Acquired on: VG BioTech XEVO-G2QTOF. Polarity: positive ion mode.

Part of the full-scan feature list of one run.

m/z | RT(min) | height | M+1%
767.402 | 6.73 | 5.3e2 | -
158.961 | 6.73 | 7.3e2 | -
469.261 | 6.74 | 5.1e2 | -
750.366 | 6.74 | 5.8e2 | -
487.271 | 6.78 | 8.0e2 | -
532.313 | 6.78 | 6.3e2 | 34
509.235 | 6.78 | 6.2e2 | -
432.227 | 6.78 | 5.9e2 | -
485.254 | 6.78 | 1.3e3 | -
265.159 | 6.78 | 1.2e3 | -
435.256 | 6.78 | 5.1e2 | -
231.050 | 6.78 | 7.0e2 | -
249.063 | 6.78 | 5.6e2 | -
158.004 | 6.78 | 5.2e2 | -
105.018 | 6.78 | 5.2e2 | -
541.224 | 6.79 | 5.4e2 | -
1027.475 | 6.79 | 5.3e2 | -
203.179 | 6.79 | 8.4e2 | -
469.250 | 6.79 | 8.3e2 | -
451.244 | 6.80 | 1.3e3 | -
526.216 | 6.80 | 6.6e2 | -
283.170 | 6.81 | 9.3e2 | -
431.234 | 6.81 | 7.4e2 | -
485.250 | 6.81 | 7.0e2 | -
451.247 | 6.82 | 1.5e3 | -
111.021 | 6.82 | 1.2e3 | -
433.241 | 6.82 | 8.8e2 | -
468.246 | 6.82 | 6.3e2 | -
158.002 | 6.82 | 5.2e2 | -
488.304 | 6.83 | 6.3e2 | 27
490.318 | 6.83 | 7.3e2 | -
269.190 | 6.83 | 1.2e3 | -
435.251 | 6.83 | 6.8e2 | -
488.296 | 6.84 | 6.2e2 | -
269.195 | 6.84 | 9.6e2 | -
453.264 | 6.84 | 1.6e3 | -
451.249 | 6.84 | 1.4e3 | -
455.279 | 6.84 | 6.8e2 | 46
433.237 | 6.85 | 1.0e3 | 39
530.314 | 6.86 | 5.2e2 | -
